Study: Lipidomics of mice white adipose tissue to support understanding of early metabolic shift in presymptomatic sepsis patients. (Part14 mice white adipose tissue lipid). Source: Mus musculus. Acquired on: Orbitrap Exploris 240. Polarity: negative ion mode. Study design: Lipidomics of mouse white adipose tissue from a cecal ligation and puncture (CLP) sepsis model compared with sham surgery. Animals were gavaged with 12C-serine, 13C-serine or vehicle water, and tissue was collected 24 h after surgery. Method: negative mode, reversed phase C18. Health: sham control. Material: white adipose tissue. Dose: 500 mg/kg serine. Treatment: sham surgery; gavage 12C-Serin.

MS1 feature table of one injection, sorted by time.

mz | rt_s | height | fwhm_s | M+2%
220.814 | 456 | 8.9e4 | 45 | -
952.049 | 456 | 7.7e5 | 7 | 82
944.019 | 456 | 4.9e5 | 8 | 64
920.081 | 456 | 4.2e5 | 8 | -
945.082 | 456 | 2.4e5 | 8 | -
946.155 | 456 | 2.3e5 | 7 | -
1000.092 | 456 | 2.1e5 | 8 | -
365.884 | 456 | 2.0e5 | 20 | -
305.936 | 456 | 1.4e5 | 74 | -
420.841 | 456 | 1.4e5 | 14 | -
349.944 | 456 | 1.1e5 | 47 | -
817.156 | 457 | 4.0e5 | 8 | 61
836.187 | 457 | 2.4e5 | 8 | -
894.167 | 457 | 2.1e5 | 5 | -
892.171 | 457 | 1.8e5 | 8 | -
489.829 | 457 | 1.5e5 | 15 | -
788.523 | 457 | 7.8e5 | 8 | 14
928.072 | 457 | 5.9e5 | 7 | -
899.183 | 457 | 5.3e5 | 8 | -
942.021 | 457 | 4.1e5 | 6 | -
852.575 | 457 | 3.9e5 | 10 | -
727.107 | 457 | 2.4e5 | 8 | 52
859.185 | 457 | 2.3e5 | 6 | -
749.581 | 457 | 1.8e5 | 8 | -
893.166 | 457 | 1.7e5 | 8 | -
952.178 | 457 | 1.6e5 | 8 | -
861.184 | 457 | 1.2e5 | 7 | -
855.133 | 457 | 9.3e4 | 5 | -
966.090 | 458 | 1.8e5 | 8 | -
239.903 | 458 | 1.6e5 | 47 | -
1002.092 | 458 | 1.2e5 | 6 | -
856.511 | 458 | 1.0e5 | 6 | -
880.153 | 458 | 9.4e4 | 8 | -
853.578 | 459 | 2.0e5 | 10 | -
803.196 | 460 | 5.1e5 | 8 | 59
580.495 | 460 | 3.2e5 | 7 | -
900.120 | 461 | 7.4e5 | 5 | -
352.853 | 461 | 6.4e5 | 3 | -
916.166 | 461 | 4.4e5 | 3 | 68
962.079 | 461 | 3.9e5 | 2 | 80
